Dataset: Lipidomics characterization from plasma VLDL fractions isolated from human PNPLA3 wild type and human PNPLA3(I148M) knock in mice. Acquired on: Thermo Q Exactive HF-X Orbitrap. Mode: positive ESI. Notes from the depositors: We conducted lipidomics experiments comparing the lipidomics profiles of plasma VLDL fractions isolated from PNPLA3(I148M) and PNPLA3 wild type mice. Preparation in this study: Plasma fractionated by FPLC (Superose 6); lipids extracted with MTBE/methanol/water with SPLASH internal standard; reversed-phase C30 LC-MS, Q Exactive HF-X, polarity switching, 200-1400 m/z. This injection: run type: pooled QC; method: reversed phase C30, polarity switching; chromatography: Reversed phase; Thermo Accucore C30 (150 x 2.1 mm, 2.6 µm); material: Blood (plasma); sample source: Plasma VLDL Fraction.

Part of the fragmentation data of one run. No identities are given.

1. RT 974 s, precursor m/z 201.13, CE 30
          m/e    norm. int.
        53.65            74
        53.67            73
        65.48            80
        67.58            80
        68.16            79
        68.21            94
        74.04            83
        77.34            80
        84.50            86
       110.79            84
       142.40           100
       156.54            99

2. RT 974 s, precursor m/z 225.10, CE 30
          m/e    norm. int.
        50.76            14
        53.59            14
        60.07            14
        62.82            14
        62.88            16
        62.95            12
        65.42            22
        65.44            15
        65.46            15
        68.14            15
        74.07            13
        77.24            15
        77.34            18
        82.86            16
       106.48            13
       117.98            16
       122.19            14
       122.46            17
       209.67            15
       221.35           100

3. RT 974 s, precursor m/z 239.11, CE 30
          m/e    norm. int.
        52.51            27
        57.69            26
        58.29            24
        59.03            25
        62.69            27
        62.96            34
        62.99            26
        65.50            32
        69.12            25
        71.00            28
        71.07            28
        71.37            25
        71.57            30
        79.30            25
        86.91            29
        92.78            26
        95.05            29
       131.43            28
       192.28            27
       222.67           100

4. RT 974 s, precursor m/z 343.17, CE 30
          m/e    norm. int.
        53.42            57
        59.96            58
        62.78            49
        63.03            57
        65.34            48
        65.39            51
        70.96            54
        72.06            49
        84.26            54
        96.00            57
        97.33            61
        97.93            51
       105.96            54
       113.27            50
       127.27            70
       150.54            51
       154.19            55
       175.45            48
       176.85            57
       224.84           100
       295.29            53
       341.30            55

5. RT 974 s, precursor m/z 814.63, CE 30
          m/e    norm. int.
        62.79            51
        65.16            52
        68.08            51
        70.81            51
        71.74            52
        83.36            43
        84.27            48
        84.27            49
        84.80            52
       116.24            46
       137.62            50
       153.34            49
       162.86            40
       197.86            45
       212.32            51
       223.38            48
       225.40           100
       238.03            53
       247.63            44
       291.41            50
       300.73            49
       648.62            57
       738.24            50
       747.71            48

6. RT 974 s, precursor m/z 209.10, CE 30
          m/e    norm. int.
        57.48            96
        60.92            81
        68.69            78
        68.79            85
        72.60            85
        73.76            83
        85.16           100
        91.84            93
       122.04            78
       193.57            86

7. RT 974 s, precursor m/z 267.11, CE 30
          m/e    norm. int.
        65.43            27
        65.45            29
        68.16            23
        68.23            24
        69.71            23
        70.51            23
        70.95            27
        84.53            24
        84.60            25
        92.85            21
        97.35            26
       102.09            25
       113.86            21
       126.29            23
       150.42            25
       182.90            23
       206.29            26
       222.58           100
       225.43            25
       228.59            24

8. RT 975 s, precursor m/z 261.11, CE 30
          m/e    norm. int.
        53.75            45
        53.91            43
        55.38            56
        62.84            45
        65.30            49
        65.35            43
        65.42            51
        67.99            60
        68.06            58
        88.97            46
        92.49            55
       113.64            51
       115.84            49
       127.99            48
       149.03            56
       159.88            48
       165.93            50
       192.03            55
       224.22            95
       224.23           100
       234.88            55

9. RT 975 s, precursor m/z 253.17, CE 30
          m/e    norm. int.
        54.09            13
        56.18            16
        57.83            13
        58.95            12
        62.85            14
        62.87            20
        62.96            15
        65.39            14
        65.41            22
        65.72            14
        68.05            15
        68.11            17
        70.97            16
        70.99            15
        71.04            17
        74.02            14
        85.12            14
        92.69            15
       102.09            16
       111.10            14
       134.69            15
       166.83            16
       220.92           100
       249.84            18

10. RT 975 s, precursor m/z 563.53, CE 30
          m/e    norm. int.
        52.03            14
        54.89            14
        61.08            14
        61.30            16
        66.55            13
        68.73            18
        68.77            15
        78.02            18
        87.99            19
       115.10            16
       115.27            14
       126.72            15
       157.48            15
       195.07            16
       220.90           100
       282.38            15
       301.49            32
       326.51            15
       349.57            18
       402.57            15
       456.46            22
       458.68            17

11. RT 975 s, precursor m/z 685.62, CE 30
          m/e    norm. int.
        62.93            29
        62.94            26
        65.45            31
        65.45            31
        68.15            26
        70.89            30
        77.41            26
        78.78            26
        86.67            24
        92.84            26
        97.35            25
       102.07            26
       124.58            26
       203.73            28
       224.23           100
       273.56            28
       437.43            27
       443.88            26
       473.28            27
       516.62            29

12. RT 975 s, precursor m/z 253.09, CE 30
          m/e    norm. int.
        55.77            36
        65.35            46
        65.40            32
        65.40            36
        67.17            30
        67.91            37
        68.11            37
        68.15            39
        70.95            40
        77.15            34
        88.43            34
        91.48            32
        97.18            35
        97.23            43
       176.26            36
       202.08            38
       219.31            41
       224.27           100

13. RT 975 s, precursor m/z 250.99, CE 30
          m/e    norm. int.
        59.06            24
        62.84            26
        65.39            19
        65.43            22
        68.97            21
        69.38            20
        71.00            20
        71.03            20
        71.06            23
        71.18            29
       115.25            20
       123.12            20
       123.81            22
       134.70            22
       190.50            22
       207.70            25
       214.62            21
       220.88            49
       220.89           100

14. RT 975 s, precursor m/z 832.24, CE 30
          m/e    norm. int.
        62.63            42
        64.39            36
        65.11            46
        65.17            44
        65.18            39
        70.75            50
        73.68            47
        73.86            46
       100.00            47
       113.85            40
       120.27            44
       133.36            47
       174.58            54
       187.19            44
       191.37            47
       193.60            48
       225.40           100
       331.90            52
       368.37            42
       385.99            60
       427.76            45
       535.35            45
       538.51            52
       641.00            44
       804.26            48

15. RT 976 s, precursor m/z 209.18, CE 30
          m/e    norm. int.
        54.90            63
        55.39            68
        61.66            59
        62.71            68
        65.25            62
        65.34            59
        67.96           100
        68.04            83
        88.29            71
        90.19            67
       108.78            67
       113.07            65
       115.25            95
       121.04            68

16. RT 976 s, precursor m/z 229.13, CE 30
          m/e    norm. int.
        50.51            46
        51.02            43
        57.99            43
        58.34            47
        66.90            41
        67.51            44
        67.67            41
        67.71            47
        67.80            53
        73.79            43
        80.40            62
        80.50            41
        98.08            47
       102.95            46
       174.57            48
       184.01            47
       214.27            52
       223.91            44
       224.00            55
       224.38            65
       224.39           100

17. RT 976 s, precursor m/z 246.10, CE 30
          m/e    norm. int.
        56.99            71
        57.48            63
        57.74            72
        58.60            57
        63.25            72
        63.28           100
        65.70            75
        77.54            63
        84.89            60
        98.62            71
       133.51            71
       143.71            77
       149.96            68
       187.42            73
       195.74            77
       224.37            94
       224.38            98

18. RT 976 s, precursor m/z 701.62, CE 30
          m/e    norm. int.
        50.84            36
        60.44            36
        60.83            38
        62.51            41
        62.82            47
        62.87            37
        62.89            49
        68.11            39
        68.14            38
        73.91            38
        73.98            44
        80.68            35
        84.51            37
        88.41            34
       102.15            40
       108.93            34
       112.52            39
       142.87            40
       143.86            38
       150.62            34
       189.96            40
       224.76           100
       230.11            40
       301.49            49
       334.51            36
       373.96            40
       376.35            34
       469.56            41
       563.01            41
       581.45            41
       589.63            36

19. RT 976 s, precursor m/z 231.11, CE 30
          m/e    norm. int.
        59.69            33
        60.51            33
        62.80            45
        62.84            37
        64.15            38
        64.78            35
        65.34            49
        65.34            49
        65.40            34
        68.79            37
        69.80            45
        70.93            44
        73.94            41
        98.00            34
       152.39            40
       178.88            35
       224.87           100
       224.92            41
       227.21            50

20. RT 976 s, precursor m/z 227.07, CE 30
          m/e    norm. int.
        50.95            23
        51.23            25
        55.69            28
        68.08            33
        70.96            32
        77.27            28
        77.29            25
        78.76            26
        82.04            29
        91.19            26
        92.33            27
        92.57            28
        97.45            27
        99.97            25
       102.09            25
       109.68            28
       148.63            28
       160.55            27
       200.38            30
       223.26           100

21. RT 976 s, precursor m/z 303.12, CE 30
          m/e    norm. int.
        50.39            17
        65.39            18
        68.06            21
        68.28            16
        80.93            17
        95.05            18
       103.12            17
       109.27            17
       147.39            18
       193.40            25
       221.80           100
       234.87            18
       261.07            17
       271.60            19
       274.10            21
       301.49            28

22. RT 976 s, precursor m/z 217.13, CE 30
          m/e    norm. int.
        53.36            76
        62.89            94
        65.43            84
        65.44            82
        65.46            98
        87.57            78
        90.90            93
        91.30            98
        96.73            78
       103.14            78
       105.75            88
       115.16            86
       130.52            95
       132.79            90
       142.32            94
       146.59            88
       167.93           100

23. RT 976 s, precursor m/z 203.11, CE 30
          m/e    norm. int.
        53.33            79
        62.67            67
        65.48            79
        65.49            80
        71.05            90
        71.13            81
        76.31            77
        91.78            74
        97.39           100
       107.74            76
       107.80            72
       160.71            96

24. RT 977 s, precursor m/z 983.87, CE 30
          m/e    norm. int.
        68.05            52
        73.38            53
        96.56            62
       104.26            60
       109.81            53
       113.14            55
       113.38            50
       138.47            48
       155.53            46
       156.71            55
       171.94            47
       200.56            52
       225.24           100
       246.91            48
       257.28            58
       270.15            52
       338.00            50
       377.59            54
       403.77            52
       409.63            49
       443.51            53
       461.73            61
       561.98            58
       845.47            53
       919.02            54
       942.99            59

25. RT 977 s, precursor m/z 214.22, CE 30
          m/e    norm. int.
        52.37            72
        62.80            86
        62.86            83
        65.34            71
        65.35            85
        65.39            77
        70.10            83
        73.62            77
        73.84           100
        73.94            71
        80.28            79
        83.81            77
        84.36            75
        84.43            74
        92.39            91
       137.04            83

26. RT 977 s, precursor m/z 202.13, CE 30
          m/e    norm. int.
        61.01            79
        63.42           100
        65.97            76
        65.99            91
        68.69            71
        68.71            93
        68.73            72
        75.37            80
        79.56            80
        85.22            76
        92.08            98
       103.42            77
       111.67            74
       112.71            84
       117.20            70
       143.48            82
       168.48            78

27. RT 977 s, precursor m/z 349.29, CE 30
          m/e    norm. int.
        59.67            33
        65.45            32
        68.11            30
        68.15            37
        74.04            32
        77.20            45
        88.63            32
        92.57            32
        98.70            29
       101.31            31
       102.08            47
       133.32            32
       174.57            39
       208.67            32
       213.54            31
       216.78            31
       225.15           100
       247.38            30
       261.79            33
       283.44            40
       301.48            38
       302.97            39

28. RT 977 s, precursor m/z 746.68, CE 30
          m/e    norm. int.
        56.51            30
        58.56            44
        58.70            29
        58.70            33
        60.10            32
        63.35            33
        65.87            32
        65.89            30
        74.79            36
        77.86            43
        89.14            38
       105.05            32
       152.77            31
       155.27            37
       178.76            35
       207.61            32
       301.49           100
       302.78            32
       331.53            31
       746.35            38

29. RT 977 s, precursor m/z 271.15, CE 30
          m/e    norm. int.
        51.82            66
        52.33            76
        57.87            75
        64.84            71
        65.61            92
        74.23            78
        74.25            88
        76.21            85
        77.46            83
        84.64            82
        85.20            80
       111.87            84
       148.53            72
       151.30            83
       176.24            95
       178.50            72
       189.77           100
       202.30            84
       261.00            78

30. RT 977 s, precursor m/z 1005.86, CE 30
          m/e    norm. int.
        74.03            22
        84.50            21
        88.54            20
        92.73            19
        96.85            20
       115.24            19
       130.59            20
       131.46            20
       131.47            20
       143.39            19
       148.40            19
       151.07            20
       196.28            19
       221.92           100
       244.69            20
       252.05            25
       256.78            21
       285.75            23
       301.48            25

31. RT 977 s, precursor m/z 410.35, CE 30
          m/e    norm. int.
        55.85            34
        58.69            32
        60.32            33
        60.39            36
        65.38            30
        81.27            40
        92.41            35
        97.84            36
        99.81            33
       102.61            34
       107.42            37
       182.89            40
       247.29            35
       294.97            37
       301.49           100
       343.30            37
       370.51            37

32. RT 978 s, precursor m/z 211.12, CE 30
          m/e    norm. int.
        50.58            75
        58.64            72
        58.69            72
        58.75            71
        62.40            82
        63.43           100
        69.43            95
        84.26            81
        90.58            77
       101.24            84
       110.12            75
       112.36            81
       114.29            82
       122.05            78
       130.74            80
       144.48            82
       166.95            73
       172.08            80
       179.74            92
       183.55            84

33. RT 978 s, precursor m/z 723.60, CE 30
          m/e    norm. int.
        52.37            35
        52.80            38
        60.96            39
        61.00            41
        65.42            46
        71.03            50
        71.04            46
        74.09            42
        75.55            48
        77.35            39
        82.71            40
        88.37            40
        88.90            37
        91.06            39
        92.67            45
        98.98            46
       102.09            46
       155.05            38
       195.60            39
       205.90            49
       221.58            36
       225.33           100
       234.10            39
       236.24            41
       244.75            49
       252.70            52
       266.92            45
       479.53            47
       498.61            44
       556.01            52
       615.98            49

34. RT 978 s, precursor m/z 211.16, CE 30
          m/e    norm. int.
        50.30            63
        50.41            67
        51.50            64
        51.50            86
        60.64            69
        65.44            79
        65.48            70
        68.11            74
        68.15            88
        68.16            78
        70.97            80
        77.30            77
        80.74            80
        85.87            83
        89.03            69
        89.12            70
        92.75            78
       113.28           100
       114.50            66
       137.19            72
       181.09            83

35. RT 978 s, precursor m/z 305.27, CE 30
          m/e    norm. int.
        52.91            21
        53.64            20
        54.13            24
        62.85            20
        62.90            22
        65.37            22
        65.45            22
        68.15            25
        70.91            22
        78.00            24
       137.15            21
       192.64            20
       193.72            20
       210.05            20
       219.24            18
       222.76           100
       235.29            24
       241.97            23
       290.52            22
       301.49            32

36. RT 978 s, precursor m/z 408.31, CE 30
          m/e    norm. int.
        68.71            23
        74.79            26
        88.68            22
        94.70            19
       104.94            20
       110.57            21
       115.64            18
       121.88            20
       134.36            20
       134.62            20
       151.32            21
       155.21            22
       221.92            24
       221.94           100
       237.45            21
       249.16            20
       271.86            23
       287.34            25
       301.49            35
       309.39            22
       327.97            20

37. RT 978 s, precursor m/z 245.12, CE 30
          m/e    norm. int.
        55.94            19
        59.50            18
        65.39            18
        65.53            20
        65.74            19
        65.94            20
        68.22            21
        71.09            20
        72.06            18
        74.16            17
        74.19            24
        79.75            19
        84.04            22
        84.18            21
        84.58            21
        97.28            23
       115.52            28
       141.50            21
       175.02            20
       222.08           100
       245.16            21

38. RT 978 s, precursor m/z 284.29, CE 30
          m/e    norm. int.
        51.35            35
        53.33            34
        58.39            38
        62.81            45
        65.48            36
        70.87            48
        88.51            39
       128.79            40
       134.44            42
       155.66            41
       191.06            43
       221.86            45
       222.52           100
       222.53            65

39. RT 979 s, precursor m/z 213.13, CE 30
          m/e    norm. int.
        52.90            85
        55.90            83
        58.98            81
        60.90            88
        63.40            82
        63.47            90
        85.28            88
        93.52            87
        97.59            83
       116.05            86
       130.27            96
       130.34            99
       151.01           100

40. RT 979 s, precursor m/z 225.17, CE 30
          m/e    norm. int.
        50.04            72
        54.70            73
        62.86            80
        65.43            81
        66.08            83
        68.11            91
        70.86           100
        80.76            92
        85.07            82
        85.84            80
       100.37            74
       105.45            84
       112.75            86
       143.39            83
